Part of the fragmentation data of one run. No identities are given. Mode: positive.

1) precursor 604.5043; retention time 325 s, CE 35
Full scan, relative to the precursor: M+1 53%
94.1103|0.023
95.0666|0.022
97.1011|0.025
159.2002|0.023
371.3108|0.022
412.0491|0.025
589.1248|0.024
590.2102|0.024
601.3123|0.024
604.5031|1.000

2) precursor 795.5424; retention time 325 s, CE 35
86.0961|0.437
87.0996|0.144
245.1857|0.174
246.1890|0.238
321.8645|0.147
637.5220|0.255
689.1716|0.147
722.6138|0.178
750.6063|0.229
795.5431|1.000

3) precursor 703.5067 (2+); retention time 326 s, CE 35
124.9995|0.036
173.4634|0.059
184.0730|1.000
705.5530|0.265

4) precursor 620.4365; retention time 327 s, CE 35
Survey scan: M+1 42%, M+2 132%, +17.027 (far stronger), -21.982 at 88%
89.0593|0.347
93.9899|0.114
100.8973|0.104
133.0855|0.271
184.1491|0.104
233.1894|0.193
277.2159|0.263
397.4441|0.105
603.4084|0.332
620.4400|1.000

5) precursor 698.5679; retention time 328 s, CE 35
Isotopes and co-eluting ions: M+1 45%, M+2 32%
85.9695|0.050
115.0871|0.262
116.0710|0.147
133.0976|0.074
190.1195|0.050
210.7559|0.047
215.8254|0.046
303.0216|0.048
440.3510|0.102
698.5717|1.000

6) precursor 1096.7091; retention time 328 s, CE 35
120.0803|0.740
238.8934|0.321
308.2354|0.336
578.0649|0.406
578.2957|0.465
581.2363|0.418
596.3078|1.000
597.3069|0.936
624.8381|0.463
774.2249|0.406

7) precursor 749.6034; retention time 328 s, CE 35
86.0962|0.890
89.0594|1.000
133.0857|0.941
246.1898|0.589
370.2141|0.482
505.4278|0.675
556.0413|0.529
577.6610|0.488
589.3276|0.480
598.2426|0.522

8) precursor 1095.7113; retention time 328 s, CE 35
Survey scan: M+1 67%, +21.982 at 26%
120.0803|0.383
142.1273|0.112
207.1116|0.143
318.1440|0.197
378.0819|0.113
431.2267|0.137
578.2971|0.340
596.3068|1.000
688.5028|0.193
1095.6995|0.266

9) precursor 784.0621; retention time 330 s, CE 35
89.0594|0.601
260.8167|0.696
287.7151|0.636
336.2988|0.692
415.1682|1.000
429.2841|0.775
446.7980|0.780
491.2137|0.887
492.4331|0.822
764.9044|0.921

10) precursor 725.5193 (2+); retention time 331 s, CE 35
173.4567|0.903
173.4662|0.522
246.9609|0.077
538.4902|1.000
544.4707|0.142
589.7057|0.091
668.4618|0.139
727.5331|0.264
883.9771|0.081
1420.6899|0.082

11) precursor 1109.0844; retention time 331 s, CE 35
105.0528|0.476
126.0906|0.620
189.2105|0.678
242.1576|0.672
291.8051|0.846
363.4444|0.767
381.6532|0.806
418.9797|0.807
493.2574|1.000

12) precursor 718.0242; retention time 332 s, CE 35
89.0601|1.000
90.0633|0.232
103.0394|0.308
133.0813|0.235
133.0866|0.950
262.7401|0.210
316.1138|0.260
649.9582|0.266

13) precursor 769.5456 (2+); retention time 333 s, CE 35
133.0855|0.571
173.4602|1.000
173.4693|0.157
177.1119|0.290
178.1159|0.103
221.1385|0.181
341.3428|0.125
656.4918|0.138
1118.4768|0.099
1300.9178|0.096

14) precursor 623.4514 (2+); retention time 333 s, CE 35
117.0907|0.085
133.0856|0.484
173.4625|1.000
177.1113|0.180
181.1913|0.077
221.1383|0.183
275.6073|0.077
690.1463|0.091
768.4576|0.077
824.9854|0.083

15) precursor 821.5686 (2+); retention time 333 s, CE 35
147.3378|0.191
147.3567|0.509
147.3672|0.244
147.3763|0.168
161.1174|0.188
173.4590|1.000
177.1115|0.302
464.2068|0.153
709.3586|0.166
814.7635|0.175

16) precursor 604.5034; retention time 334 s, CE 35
77.0591|0.017
207.1000|0.015
282.9259|0.016
283.1816|0.016
348.2547|0.024
366.2678|0.032
383.1923|0.017
586.4889|0.025
604.5037|1.000

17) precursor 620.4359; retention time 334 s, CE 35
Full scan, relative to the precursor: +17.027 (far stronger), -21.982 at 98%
89.0594|0.370
121.0642|0.123
133.0854|0.215
177.1116|0.145
221.1375|0.125
227.2005|0.196
233.1893|0.154
277.2156|0.252
603.4084|0.280
620.4405|1.000

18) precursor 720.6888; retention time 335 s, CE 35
91.9857|0.802
133.1276|0.794
141.8682|0.795
184.0730|0.901
261.8557|1.000
271.0076|0.920
341.9305|0.879
424.8457|0.913
677.3425|0.865
682.2327|0.903

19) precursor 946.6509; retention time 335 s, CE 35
133.0855|1.000
133.1722|0.402
177.1122|0.607
315.8330|0.561
334.9053|0.592
396.1635|0.720
800.9058|0.586
880.1072|0.705
898.5007|0.617

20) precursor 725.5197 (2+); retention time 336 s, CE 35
133.0858|0.435
134.0890|0.127
173.4586|1.000
173.4678|0.158
177.1119|0.167
221.1378|0.124
341.3415|0.147
537.4878|0.846
538.4897|0.147
727.0288|0.126

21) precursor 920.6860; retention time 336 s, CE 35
133.0853|1.000
142.1008|0.646
165.0909|0.697
174.0501|0.802
177.1117|0.758
189.8421|0.756
252.7492|0.757
273.1016|0.833
398.4518|0.878
628.6069|0.902

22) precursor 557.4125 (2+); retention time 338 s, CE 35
133.0855|0.317
173.4580|1.000
173.4674|0.216
177.1121|0.262
373.2341|0.286
514.3677|0.354
541.4207|0.165
559.3806|0.248
559.5574|0.270
986.2625|0.144

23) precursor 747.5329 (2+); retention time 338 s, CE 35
133.0856|0.480
173.4615|1.000
177.1123|0.190
207.3338|0.064
308.4842|0.072
339.5507|0.077
567.1188|0.075
608.9431|0.071
805.1841|0.071
972.0389|0.072

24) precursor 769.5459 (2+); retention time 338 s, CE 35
133.0856|0.353
173.4598|1.000
177.1119|0.158
221.1386|0.172
265.1634|0.104
268.3398|0.089
384.7975|0.097
671.9713|0.092
831.0410|0.139
843.3559|0.093

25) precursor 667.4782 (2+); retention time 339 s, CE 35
133.0855|0.540
173.4587|1.000
177.1120|0.273
199.1249|0.119
221.1375|0.189
357.3353|0.134
708.2066|0.109
960.5875|0.122
1049.6359|0.118
1168.8118|0.113

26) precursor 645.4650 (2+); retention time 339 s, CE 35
133.0855|0.692
147.3480|0.351
147.3565|0.576
147.3673|0.336
147.3773|0.242
173.4575|1.000
173.4666|0.385
177.1118|0.202
472.3288|0.190
1008.6567|0.214

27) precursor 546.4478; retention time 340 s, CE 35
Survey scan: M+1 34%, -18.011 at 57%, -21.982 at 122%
104.0206|0.040
105.0213|0.038
156.8395|0.045
222.8877|0.040
368.3327|0.057
528.4766|0.073
536.6816|0.040
546.4484|1.000

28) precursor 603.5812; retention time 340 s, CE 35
89.0593|0.057
133.0855|0.078
226.7912|0.034
239.8827|0.036
271.1402|0.034
603.5806|1.000

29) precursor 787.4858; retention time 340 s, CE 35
183.1565|0.518
187.7934|0.528
250.9963|0.594
267.8085|0.616
602.5242|1.000

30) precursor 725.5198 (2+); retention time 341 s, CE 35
133.0856|0.222
173.4623|0.821
177.1123|0.132
184.0728|0.503
221.1501|0.108
437.3634|0.107
537.4820|0.160
538.4905|1.000
727.5768|0.177
771.6758|0.108

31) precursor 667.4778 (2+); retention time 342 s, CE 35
133.0854|0.189
173.4621|1.000
177.1118|0.078
353.9659|0.062
376.0771|0.063
395.2385|0.067
490.8029|0.060
669.4169|0.079
998.6407|0.074
1016.7180|0.065

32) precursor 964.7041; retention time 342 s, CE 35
133.0857|0.379
177.1119|0.207
220.7889|0.163
369.9020|0.163
417.4774|0.178
549.1420|0.211
574.1356|0.181
651.2018|0.193
735.5677|0.208
964.7139|1.000

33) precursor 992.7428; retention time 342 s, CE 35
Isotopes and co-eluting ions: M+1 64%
133.0854|0.978
179.1190|1.000
185.1254|0.811
375.9352|0.896

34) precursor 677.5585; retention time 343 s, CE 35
85.0141|0.031
86.0962|0.111
124.9998|0.042
184.0729|1.000
257.8150|0.034
531.1937|0.042
593.8318|0.043
677.5558|0.062

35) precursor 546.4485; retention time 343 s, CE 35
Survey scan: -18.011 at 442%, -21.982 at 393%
128.8734|0.064
150.1487|0.071
413.7617|0.071
522.9672|0.070
528.4876|0.106
546.4476|1.000

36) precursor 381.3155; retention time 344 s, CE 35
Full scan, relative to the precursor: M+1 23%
71.0854|0.069
89.0594|0.145
111.9510|0.050
133.0852|0.070
195.1222|0.140
196.1261|0.100
197.1329|0.053
227.1427|0.064
268.1819|0.049
381.3156|1.000

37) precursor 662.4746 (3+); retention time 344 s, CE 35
173.4608|0.065
521.4555|1.000
522.4594|0.089

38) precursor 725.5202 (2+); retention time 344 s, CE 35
133.0855|0.651
173.4590|1.000
173.4680|0.130
177.1119|0.212
178.1149|0.115
184.0734|0.108
537.4869|0.434
718.0066|0.112
727.0244|0.148
1308.2181|0.102

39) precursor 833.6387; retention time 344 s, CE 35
89.0595|0.846
192.0396|0.591
237.9442|0.607
355.0738|0.611
438.8745|0.590
548.9479|0.637
597.1154|0.591
599.7458|0.593
816.6080|1.000
833.6381|0.905

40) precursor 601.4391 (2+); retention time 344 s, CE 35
133.0854|0.534
147.3504|0.175
147.3599|0.427
147.3704|0.197
173.4619|1.000
177.1115|0.210
328.9125|0.165
416.2576|0.187
603.5432|0.283
720.4544|0.149

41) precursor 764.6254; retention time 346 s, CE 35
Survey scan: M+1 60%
86.0961|1.000
198.8325|0.302
231.1696|0.773
442.0357|0.314
497.5007|0.308
517.4356|0.712
523.6883|0.332
575.5020|0.839
634.5126|0.745
685.7311|0.333

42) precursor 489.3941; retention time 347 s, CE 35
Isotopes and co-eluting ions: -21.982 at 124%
79.9778|0.385
153.0544|0.479
165.0542|0.833
165.0909|0.548
167.0702|1.000
293.8632|0.469
345.4258|0.444
360.2099|0.517

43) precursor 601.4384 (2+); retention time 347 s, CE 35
133.0856|0.300
173.4562|1.000
173.4660|0.824
341.8344|0.233
372.4894|0.218
416.4593|0.193
603.5450|0.868
761.7156|0.201
871.5938|0.200
981.9447|0.233

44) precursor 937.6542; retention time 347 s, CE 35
147.3398|0.177
147.3498|0.213
147.3596|0.397
147.3691|0.178
147.3787|0.135
173.4614|1.000
223.5066|0.119
258.4137|0.117
327.4591|0.115
335.5915|0.130

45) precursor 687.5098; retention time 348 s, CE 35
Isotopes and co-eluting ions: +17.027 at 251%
80.9517|0.317
89.0595|1.000
91.0387|0.306
105.9297|0.319
133.0855|0.689
208.1971|0.344
281.2194|0.307
309.2782|0.364
435.2393|0.318
687.5066|0.477

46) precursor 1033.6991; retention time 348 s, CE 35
118.0677|0.427
172.9981|0.444
404.4063|0.665
405.4499|0.542
431.2297|0.669
451.7097|0.609
596.3093|1.000
602.5452|0.649
626.7802|0.603
861.1440|0.723

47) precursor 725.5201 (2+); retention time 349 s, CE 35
133.0855|0.909
134.0891|0.190
173.4580|1.000
173.4671|0.205
177.1116|0.436
221.1380|0.210
283.1745|0.168
450.9461|0.159
718.0063|0.201
727.0205|0.284

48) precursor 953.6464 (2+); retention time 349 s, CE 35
173.4596|1.000
183.3193|0.136
266.8737|0.133
317.0442|0.120
344.4190|0.130
495.5295|0.144
606.6169|0.159
960.8527|0.172
1219.1190|0.163
1659.6410|0.149

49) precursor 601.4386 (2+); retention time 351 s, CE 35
133.0854|0.481
134.0887|0.117
173.4604|1.000
177.1118|0.232
295.2225|0.104
371.4957|0.102
417.2593|0.203
585.4490|0.182
590.5218|0.102
867.7070|0.115

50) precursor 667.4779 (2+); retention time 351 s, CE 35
133.0854|0.469
134.0890|0.261
173.4554|0.718
173.4650|1.000
177.1117|0.224
182.3389|0.154
392.5856|0.173
395.0358|0.153
926.7627|0.160
974.7271|0.200

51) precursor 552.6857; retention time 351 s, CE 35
89.0594|0.961
101.9363|0.275
133.0856|1.000
136.0195|0.263
220.1290|0.277
337.1223|0.325
419.9442|0.303
426.2551|0.264
476.7065|0.312
535.4567|0.373

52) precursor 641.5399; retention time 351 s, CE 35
85.1009|0.309
89.0594|1.000
115.0861|0.331
133.0854|0.560
177.1114|0.406
294.2412|0.418
554.8602|0.279
623.4937|0.365
624.5142|0.333
641.5480|0.458

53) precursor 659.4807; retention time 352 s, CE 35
81.0697|0.059
83.0852|0.044
95.0852|0.048
97.1009|0.032
266.2477|0.034
521.4557|1.000

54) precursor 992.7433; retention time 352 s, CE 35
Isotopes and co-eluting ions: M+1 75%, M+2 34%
133.0853|0.931
175.0411|0.661
464.1099|0.891
785.9904|0.973
847.0108|0.811
968.2002|1.000

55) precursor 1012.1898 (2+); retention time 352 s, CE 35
173.4565|1.000
173.4661|0.676
190.3530|0.137
238.6454|0.141
250.8263|0.141
389.8693|0.129
591.6926|0.143
843.9600|0.150
994.7263|0.203
1271.8165|0.182

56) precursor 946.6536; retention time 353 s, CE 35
133.0854|0.941
177.1120|1.000
380.7055|0.848
382.1858|0.759
445.9565|0.606
466.4483|0.672
635.0679|0.628
643.8967|0.649
732.3380|0.604
912.1055|0.792

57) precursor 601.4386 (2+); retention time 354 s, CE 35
133.0855|0.649
134.0885|0.144
173.4622|1.000
177.1118|0.260
263.5059|0.134
326.2687|0.390
327.2722|0.360
417.2072|0.148
585.4509|0.172
609.0150|0.130

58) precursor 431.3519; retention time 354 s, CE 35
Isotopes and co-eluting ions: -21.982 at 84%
90.9765|0.379
152.9648|0.266
164.9203|0.713
167.0699|1.000
175.8608|0.267
191.1944|0.257
294.8781|0.584
329.0896|0.299
431.3515|0.761

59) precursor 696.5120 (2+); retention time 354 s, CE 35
147.3311|0.264
147.3496|0.263
147.3598|0.572
147.3691|0.383
173.4577|1.000
173.4670|0.271
511.2614|0.284
628.4510|0.365
679.4495|0.286
1384.1879|0.258

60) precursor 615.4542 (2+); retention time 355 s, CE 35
173.4555|0.771
173.4650|1.000
177.1122|0.108
305.4248|0.099
470.3925|0.116
476.4224|0.101
476.6004|0.102
617.4628|0.113
617.4969|0.164
617.5966|0.184

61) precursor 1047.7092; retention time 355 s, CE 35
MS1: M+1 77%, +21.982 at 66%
120.0805|0.112
207.1125|0.145
272.0410|0.105
318.1436|0.156
429.2469|0.116
453.9168|0.106
564.2807|0.225
582.2913|1.000
817.0478|0.115
1031.2126|0.107

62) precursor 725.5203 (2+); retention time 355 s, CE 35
133.0856|1.000
173.4610|0.714
177.1118|0.446
221.1381|0.203
243.1517|0.125
341.3412|0.192
717.0071|0.136
717.5023|0.125
725.5219|0.171
1257.8972|0.120

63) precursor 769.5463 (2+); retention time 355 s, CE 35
133.0855|1.000
173.4563|0.375
173.4660|0.293
177.1117|0.450
221.1379|0.278
341.3405|0.112
385.3683|0.137
761.5323|0.168
769.5474|0.148
1212.8751|0.102

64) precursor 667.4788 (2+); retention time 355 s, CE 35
133.0856|0.483
134.0888|0.130
173.4565|1.000
173.4660|0.723
177.1118|0.183
399.0417|0.101
587.4327|0.112
659.9628|0.141
680.8550|0.120
890.3906|0.103

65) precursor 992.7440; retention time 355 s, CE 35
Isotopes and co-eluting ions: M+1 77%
133.0858|1.000
362.6863|0.434
426.5115|0.493
467.8029|0.460
543.0326|0.431
623.9020|0.525
628.8821|0.476
905.3970|0.522
905.5110|0.469
975.5604|0.480

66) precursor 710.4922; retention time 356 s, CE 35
87.0443|0.478
89.0600|1.000
129.0002|0.302
133.0862|0.629
162.0768|0.445
166.1029|0.434
236.1495|0.431
519.2303|0.358
620.0803|0.312

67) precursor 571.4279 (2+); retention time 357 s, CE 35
133.0855|0.877
134.0889|0.246
173.4568|1.000
173.4662|0.469
177.1118|0.619
231.4652|0.195
373.2334|0.275
555.4357|0.586
573.3619|0.453
741.4608|0.197

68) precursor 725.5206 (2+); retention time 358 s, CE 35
133.0856|1.000
173.4621|0.966
177.1118|0.628
221.1380|0.260
265.1637|0.116
341.3407|0.136
354.2192|0.121
717.5072|0.141
961.6018|0.120
1125.8351|0.119

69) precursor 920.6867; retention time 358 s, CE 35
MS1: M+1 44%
95.0512|0.442
96.0004|0.503
101.0411|0.515
177.9391|0.886
269.0803|0.815
306.7933|0.843
329.7605|0.906
345.1054|0.921
664.3967|1.000

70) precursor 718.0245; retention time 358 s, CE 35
89.0601|1.000
103.0392|0.193
133.0865|0.521
147.1318|0.202
177.1127|0.405
184.0742|0.663
314.0480|0.180
380.3851|0.206
502.9247|0.200
553.4584|0.187

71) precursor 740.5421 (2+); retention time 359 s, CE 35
173.4628|0.251
551.5027|1.000

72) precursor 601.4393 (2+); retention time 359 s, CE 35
133.0856|0.655
173.4576|1.000
173.4671|0.401
177.1121|0.405
295.3097|0.208
326.2683|0.237
327.2731|0.192
417.2575|0.232
585.4389|0.252
603.5803|0.315

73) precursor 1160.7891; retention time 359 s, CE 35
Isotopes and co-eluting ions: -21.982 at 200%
111.0590|0.029
128.9796|0.031
129.0504|0.026
447.0972|0.046
900.6315|0.046
936.3054|0.039
1013.7190|0.056
1160.7889|1.000

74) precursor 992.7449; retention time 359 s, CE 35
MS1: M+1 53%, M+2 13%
111.1172|0.555
131.0701|0.683
133.0853|0.939
153.8355|0.726
155.9088|0.730
196.9269|0.820
257.8269|0.871
455.4205|1.000
690.9915|0.927
918.4614|0.914

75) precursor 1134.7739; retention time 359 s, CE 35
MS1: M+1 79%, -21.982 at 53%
141.0803|0.025
200.0081|0.031
201.7702|0.027
272.1418|0.028
628.5019|0.050
676.2664|0.030
727.5720|0.037
784.0541|0.035
987.7071|0.052
1134.7742|1.000

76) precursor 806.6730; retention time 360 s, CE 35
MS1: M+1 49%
184.0730|0.233
199.1800|0.217
245.1855|1.000
358.2705|0.188
489.4413|0.736
517.4356|0.587
535.4449|0.147
648.5307|0.476
733.6194|0.155
761.6146|0.407

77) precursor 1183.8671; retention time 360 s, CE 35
187.1441|0.205
450.4281|0.204
501.3240|0.244
625.3733|0.262
643.3798|0.658
661.3909|1.000
777.6022|0.203
1013.6569|0.206
1120.8014|0.238
1138.8032|0.318

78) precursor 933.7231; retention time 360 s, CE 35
133.7099|0.075
153.7966|0.074
164.3031|0.089
173.4591|1.000
173.4680|0.182
181.3705|0.085
188.4842|0.100
226.6460|0.079
282.4288|0.079
749.8475|0.116

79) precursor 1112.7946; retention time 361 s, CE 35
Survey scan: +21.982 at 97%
115.9864|0.203
158.8241|0.267
254.1700|0.288
267.8903|0.285
283.8766|0.275
322.9071|0.319
412.2263|0.312
643.3806|0.823
661.3896|1.000
747.7725|0.314

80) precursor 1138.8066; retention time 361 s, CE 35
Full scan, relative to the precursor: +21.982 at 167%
318.1436|0.275
341.6941|0.326
390.3974|0.262
456.3095|0.276
596.3044|0.327
625.3673|0.319
643.3804|0.750
661.3911|1.000
773.6929|0.276
908.2632|0.270

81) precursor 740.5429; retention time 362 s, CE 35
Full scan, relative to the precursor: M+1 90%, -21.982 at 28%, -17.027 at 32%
95.0852|0.080
162.1804|0.069
371.9844|0.090
540.9133|0.083
549.9592|0.079
551.5009|0.214
552.5058|1.000
558.4846|0.671
658.9263|0.084
682.4776|0.723

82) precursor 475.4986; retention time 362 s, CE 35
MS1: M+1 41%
109.9144|0.018
114.8553|0.018
191.1614|0.019
208.8013|0.016
217.9094|0.020
342.0814|0.018
475.4982|1.000

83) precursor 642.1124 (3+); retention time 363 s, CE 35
173.4605|1.000
177.1119|0.246
221.1385|0.139
241.2162|0.224
265.1636|0.148
283.1758|0.129
429.2347|0.169
624.5128|0.162
673.4973|0.124
1737.7606|0.141

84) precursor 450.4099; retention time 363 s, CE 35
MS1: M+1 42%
66.9393|0.020
69.0551|0.016
71.0853|0.033
113.0378|0.017
159.1458|0.020
182.9132|0.019
225.8826|0.018
258.1335|0.015
325.1870|0.018
450.4093|1.000

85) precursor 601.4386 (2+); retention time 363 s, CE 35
133.0856|1.000
173.4559|0.858
173.4656|0.817
177.1118|0.253
224.9044|0.224
285.0112|0.173
446.0435|0.206
544.0945|0.174
603.4092|0.277
603.5931|0.264

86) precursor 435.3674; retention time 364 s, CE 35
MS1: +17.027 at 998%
75.0689|0.871
85.1011|0.934
129.0982|0.942
133.0857|1.000
164.9386|0.923
206.8809|0.822
262.9301|0.899
279.9030|0.821
318.1196|0.915
372.9321|0.862

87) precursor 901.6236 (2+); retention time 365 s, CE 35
147.3367|0.258
147.3452|0.297
147.3551|0.596
147.3655|0.365
173.4567|1.000
173.4659|0.368
817.6837|0.243
1077.1807|0.273
1338.6450|0.246
1497.4623|0.290

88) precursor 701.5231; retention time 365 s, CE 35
85.1013|0.398
88.1134|0.417
89.0600|1.000
98.0513|0.405
133.0861|0.574
142.9639|0.404
184.0739|0.987
658.0005|0.461

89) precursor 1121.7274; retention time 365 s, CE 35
115.9851|0.402
123.0604|0.419
132.1215|0.452
336.0351|0.589
446.7458|0.653
582.2952|1.000
870.0412|0.814
1121.7334|0.935

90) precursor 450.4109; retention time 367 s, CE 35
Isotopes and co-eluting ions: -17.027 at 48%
66.9959|0.036
71.0854|0.049
89.0594|0.046
142.8658|0.037
201.7686|0.031
219.0264|0.034
298.8037|0.036
408.0212|0.034
442.0789|0.039
450.4095|1.000

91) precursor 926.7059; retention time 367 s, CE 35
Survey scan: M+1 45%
96.9804|0.022
113.9555|0.026
136.8622|0.030
153.0299|0.032
154.0106|0.045
186.9179|0.038
267.2816|0.036
386.2421|0.042
424.8846|0.049
926.7057|1.000

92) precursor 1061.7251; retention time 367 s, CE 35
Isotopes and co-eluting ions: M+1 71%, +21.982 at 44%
120.0804|0.272
187.0151|0.187
207.1125|0.422
431.2295|0.217
578.2968|0.377
596.3060|1.000
681.9296|0.185
812.4498|0.163
945.2402|0.190
956.7972|0.179

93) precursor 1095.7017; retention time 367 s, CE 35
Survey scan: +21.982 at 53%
120.0806|0.163
253.0865|0.105
360.9994|0.115
439.3722|0.136
564.2820|0.130
582.2931|0.361
834.9947|0.112
1024.6375|0.157
1085.0963|0.150
1095.6877|1.000

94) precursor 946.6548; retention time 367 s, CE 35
133.0855|1.000
134.9628|0.438
171.0502|0.470
179.9871|0.498
204.9970|0.635
270.2122|0.574
275.9657|0.598
396.7268|0.628
486.3266|0.685
783.7784|0.753

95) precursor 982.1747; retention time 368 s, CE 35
172.1826|0.656
194.1443|0.765
332.7068|0.859
338.3851|0.765
347.7396|0.839
454.4280|0.812
469.2468|0.750
543.4500|0.966
723.9347|0.841
913.3019|1.000

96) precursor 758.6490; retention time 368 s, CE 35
184.0736|0.394
188.0462|0.401
204.7860|0.394
250.2221|0.417
283.2623|1.000
329.3421|0.442
381.3939|0.401
415.3442|0.435
481.7645|0.457
566.8083|0.426

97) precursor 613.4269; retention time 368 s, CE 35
89.0594|1.000
103.0672|0.269
133.0857|0.853
301.8715|0.274
394.4390|0.319
585.5468|0.318

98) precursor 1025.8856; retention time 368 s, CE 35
110.9476|0.492
144.0345|0.568
148.0521|0.706
590.8189|0.875
612.3113|0.735
702.6619|1.000
881.3323|0.838

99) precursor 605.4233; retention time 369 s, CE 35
120.0802|0.055
231.0602|0.071
275.9390|0.083
450.3173|0.076
510.9174|0.062
534.7780|0.064
587.5080|0.077
605.4227|1.000

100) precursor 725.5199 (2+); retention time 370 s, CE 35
133.0855|1.000
173.4555|0.525
173.4650|0.760
177.1116|0.505
221.1378|0.250
265.1648|0.159
725.5168|0.206
784.4879|0.134
1125.8270|0.179
1257.8990|0.135

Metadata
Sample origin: Homo sapiens
Acquired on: Obitrap ID-X Tribrid
Study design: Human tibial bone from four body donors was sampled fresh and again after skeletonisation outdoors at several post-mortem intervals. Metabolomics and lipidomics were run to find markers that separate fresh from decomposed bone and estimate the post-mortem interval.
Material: tibial bone
Decomposition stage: Skeletonised
Clinical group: deceased body donor
Method: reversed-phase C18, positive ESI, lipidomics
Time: 219 days post-mortem
Dataset: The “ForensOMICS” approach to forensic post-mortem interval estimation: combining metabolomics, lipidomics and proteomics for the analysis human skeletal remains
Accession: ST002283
